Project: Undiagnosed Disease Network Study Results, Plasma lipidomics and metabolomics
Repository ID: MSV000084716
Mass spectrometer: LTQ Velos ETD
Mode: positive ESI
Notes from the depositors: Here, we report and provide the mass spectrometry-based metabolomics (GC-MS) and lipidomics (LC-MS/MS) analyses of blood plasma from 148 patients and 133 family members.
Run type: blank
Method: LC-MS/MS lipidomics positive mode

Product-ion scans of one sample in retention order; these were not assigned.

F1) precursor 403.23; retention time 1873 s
283.264 100
284.267 22
384.228 7

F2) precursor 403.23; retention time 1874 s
283.281 100
284.277 33
329.106 41
343.186 5
361.215 5
384.383 7
385.316 18
386.308 5

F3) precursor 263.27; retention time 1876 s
104.992 6
132.139 100

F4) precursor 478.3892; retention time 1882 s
123.160 5
157.164 5
309.161 6
323.166 5
333.311 5
337.319 5
347.287 5
348.242 10
365.260 9
375.152 6
379.258 6
390.286 9
391.285 10
392.931 19
403.147 6
404.234 7
405.312 6
406.294 5
415.271 10
417.466 13
418.414 30
419.174 29
420.154 19
421.206 21
432.389 5
433.377 5
434.340 14
435.225 12
436.339 6
437.220 6
442.363 16
443.346 21
459.288 17
460.344 87
461.265 100
469.500 18

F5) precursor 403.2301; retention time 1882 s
283.264 100
284.267 23
384.229 8

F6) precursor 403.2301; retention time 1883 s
283.271 100
284.258 30
329.176 34
343.119 7
361.266 4
384.297 7
385.305 22
386.199 7

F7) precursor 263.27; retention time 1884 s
104.992 6
132.138 100

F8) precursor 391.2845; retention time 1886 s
71.104 16
113.146 33
149.014 100
150.007 48
166.999 20
168.119 9
195.136 5
261.104 10
262.161 18
279.167 43
280.143 86
332.157 14
348.369 5
350.274 4
356.226 5
357.283 7
374.161 37
375.188 26

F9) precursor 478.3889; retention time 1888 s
123.150 3
249.066 2
293.188 2
337.329 4
346.125 3
347.307 4
348.297 3
365.262 4
375.288 3
379.147 3
390.266 3
391.234 6
393.138 6
404.388 4
415.384 3
416.302 3
417.413 5
418.272 14
419.240 12
420.253 6
421.214 10
425.163 2
432.303 4
433.473 3
434.268 3
435.222 4
436.361 4
442.370 5
443.270 11
450.450 3
459.533 11
460.355 37
461.263 50
469.243 5
470.063 5
478.387 100

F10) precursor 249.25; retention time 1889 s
118.110 27
132.122 100
231.107 11

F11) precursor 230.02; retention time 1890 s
169.954 21
187.939 100
206.047 10
212.151 9
213.147 4
228.002 69

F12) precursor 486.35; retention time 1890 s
101.051 62
117.130 55
183.064 87
283.266 100
329.176 77
329.954 67
359.967 53
401.097 61
401.172 71
460.121 59

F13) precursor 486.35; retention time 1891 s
367.415 5
386.315 4
396.189 4
399.196 100
400.072 4
401.241 17
425.479 5
426.230 24
427.104 4
428.152 12
429.187 5
440.448 7
441.368 5
442.248 5
450.262 6
451.236 14
468.230 56
469.227 60
477.827 5

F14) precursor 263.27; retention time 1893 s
104.992 5
132.139 100

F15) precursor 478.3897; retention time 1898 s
193.141 6
279.164 6
293.193 8
321.294 6
333.222 5
335.191 5
337.268 6
348.199 10
365.190 9
375.218 6
377.287 5
389.380 5
390.178 6
391.281 15
393.153 18
393.980 6
397.095 6
398.224 7
403.169 7
404.274 5
405.237 5
415.207 14
417.372 10
418.217 35
419.150 47
420.308 19
421.230 20
432.323 9
434.287 10
435.263 9
442.130 8
443.263 27
459.375 21
460.355 93
461.265 100
469.782 14

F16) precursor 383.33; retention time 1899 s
123.115 10
137.086 9
157.186 8
163.173 6
195.214 5
211.207 6
223.122 7
225.143 7
237.186 5
239.207 9
247.255 9
251.151 5
253.170 18
267.206 7
269.146 5
271.311 5
281.172 6
283.248 7
295.116 22
301.230 10
309.212 8
321.300 5
323.258 33
325.229 14
327.110 30
337.367 8
339.186 9
341.278 5
347.307 9
355.307 6
365.330 100
366.259 8

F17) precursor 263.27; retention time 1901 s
104.992 6
132.139 100

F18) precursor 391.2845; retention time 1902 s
113.096 32
148.995 100
150.005 46
167.035 14
168.044 10
261.182 9
262.159 18
279.154 47
280.130 93
331.256 5
332.222 11
333.190 4
334.181 4
348.036 4
357.229 8
373.434 10
374.273 28
375.256 25
384.231 4

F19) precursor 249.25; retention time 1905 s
118.121 29
132.128 100
231.164 11

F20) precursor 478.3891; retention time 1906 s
291.200 3
323.258 2
333.311 3
337.168 3
348.262 4
362.354 3
365.299 5
378.300 3
389.427 2
390.196 3
391.251 8
393.336 10
397.323 2
401.330 3
404.337 3
406.215 3
414.920 3
415.937 4
417.348 7
418.266 19
419.235 18
420.252 8
421.292 16
432.464 4
433.305 3
434.214 5
435.218 6
437.268 5
442.399 6
443.334 12
459.490 11
460.357 46
461.285 58
462.069 3
469.549 10
478.392 100

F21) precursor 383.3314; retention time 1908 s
123.072 7
137.067 7
157.174 8
165.147 5
181.170 5
183.173 4
197.155 5
209.215 5
211.125 6
213.149 5
225.261 4
237.174 6
239.285 6
247.197 10
251.143 6
253.174 17
265.231 4
271.166 7
281.259 7
285.284 5
295.138 18
301.250 11
309.208 8
323.213 30
324.326 5
325.161 10
327.146 26
337.322 10
339.201 6
341.099 8
347.265 7
365.248 100
366.276 9

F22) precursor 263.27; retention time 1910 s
104.992 7
132.139 100

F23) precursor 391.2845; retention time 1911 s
113.111 34
148.990 100
149.977 52
166.996 17
168.091 8
195.117 5
261.047 16
262.113 15
279.122 50
280.113 80
332.278 12
334.078 6
348.323 4
357.223 7
373.315 6
374.286 33
375.199 23

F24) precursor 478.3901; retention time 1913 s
123.086 5
277.083 4
307.197 5
316.925 4
325.091 5
337.118 5
341.308 5
347.313 5
348.345 5
349.194 5
365.195 7
379.204 5
390.426 6
391.211 12
393.040 17
393.905 4
403.285 4
404.400 6
415.219 8
416.204 7
417.398 11
418.178 31
419.243 27
420.209 17
421.216 14
432.143 4
433.271 5
434.312 7
435.307 8
436.170 5
442.337 9
443.210 19
459.404 21
460.298 86
461.268 100
462.191 5

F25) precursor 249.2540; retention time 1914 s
118.116 26
132.103 100
231.119 10

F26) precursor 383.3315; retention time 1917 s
123.005 7
137.124 7
157.114 7
193.109 5
195.172 6
197.129 8
209.072 6
225.179 7
237.186 7
239.163 7
247.209 8
251.111 8
253.128 18
257.174 5
267.250 5
271.149 6
281.080 5
283.151 5
285.302 5
295.138 14
301.094 13
309.203 7
311.211 5
323.186 27
324.391 6
325.286 9
327.081 26
337.196 9
339.225 7
347.205 10
355.336 5
365.266 100
366.159 10

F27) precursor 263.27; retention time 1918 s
104.992 5
132.139 100

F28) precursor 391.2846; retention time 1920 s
72.096 5
113.104 29
114.100 20
149.000 100
149.989 50
167.103 16
168.138 9
195.155 6
261.135 12
262.104 16
279.151 37
280.137 91
332.285 13
334.081 5
348.430 5
356.233 4
357.176 8
373.379 7
374.287 35
375.164 22
384.103 5

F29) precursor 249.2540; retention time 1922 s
118.134 30
132.132 100
231.156 11

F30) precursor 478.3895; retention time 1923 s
157.108 6
301.163 6
321.144 6
336.834 6
347.237 6
348.223 9
361.264 5
365.242 5
377.120 6
378.093 6
390.252 7
391.298 12
393.018 15
394.049 6
403.218 5
405.171 6
415.316 9
416.421 7
417.297 16
418.152 33
419.114 38
420.143 17
421.259 20
425.212 5
433.325 7
434.275 8
435.216 8
437.223 6
442.142 10
443.109 21
459.335 16
460.330 93
461.258 100
462.243 7
469.572 19
470.360 5

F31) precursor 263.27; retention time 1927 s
104.992 7
132.139 100

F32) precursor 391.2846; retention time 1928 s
113.139 35
149.014 100
150.013 56
167.033 20
168.095 10
195.145 4
261.195 12
262.129 14
278.348 5
279.167 47
280.161 82
332.039 13
333.118 5
334.080 7
357.256 7
373.373 9
374.294 36
375.206 23

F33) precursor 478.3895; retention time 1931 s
123.078 6
157.125 5
250.179 6
296.124 4
305.273 5
321.264 6
325.313 4
347.314 5
348.214 6
349.099 5
365.214 7
377.384 5
379.226 5
390.099 7
391.199 10
392.652 4
393.302 13
394.241 6
404.333 5
415.339 10
417.315 9
418.279 26
419.166 24
420.188 14
421.166 17
432.461 6
433.524 8
434.279 7
435.194 11
436.222 6
442.014 11
443.192 24
459.564 21
460.384 86
461.249 100
462.075 4

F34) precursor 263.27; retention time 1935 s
104.992 5
132.139 100

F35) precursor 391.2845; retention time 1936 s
99.109 4
113.091 29
148.983 77
149.991 41
167.123 18
168.040 8
195.173 4
261.260 7
262.188 13
279.106 34
280.130 68
332.165 10
333.206 3
346.377 4
357.153 6
373.357 8
374.250 28
375.216 17
384.358 5
391.281 100

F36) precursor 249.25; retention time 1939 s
118.111 27
132.126 100
231.139 12

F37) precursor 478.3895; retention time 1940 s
123.145 3
139.096 3
157.166 3
249.120 3
293.211 3
331.242 3
349.274 2
361.152 3
363.258 3
365.168 4
375.340 3
377.378 4
379.033 4
390.278 2
391.283 4
393.201 9
397.351 3
398.324 3
401.324 3
405.395 3
415.303 5
417.434 3
418.222 21
419.211 19
420.269 7
421.229 8
432.302 4
433.467 4
435.461 3
441.726 4
442.422 6
443.251 12
459.466 9
460.435 43
461.316 47
478.396 100

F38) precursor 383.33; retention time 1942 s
123.103 1
137.138 1
157.099 1
177.169 1
183.186 1
209.143 1
223.192 1
237.188 1
239.250 1
247.296 1
251.102 1
253.056 2
267.192 1
271.241 1
295.196 2
301.207 1
309.188 1
323.191 3
325.167 2
327.108 3
337.313 1
339.180 1
341.291 1
347.248 1
355.334 1
365.263 11
366.278 1
383.331 100

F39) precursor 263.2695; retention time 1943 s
104.992 5
132.138 100

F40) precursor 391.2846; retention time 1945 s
149.024 100
150.012 50
166.993 21
168.035 9
195.119 5
261.186 10
262.103 16
279.187 51
280.128 88
332.212 13
333.181 5
334.186 6
348.295 5
357.172 7
374.323 40
375.213 23
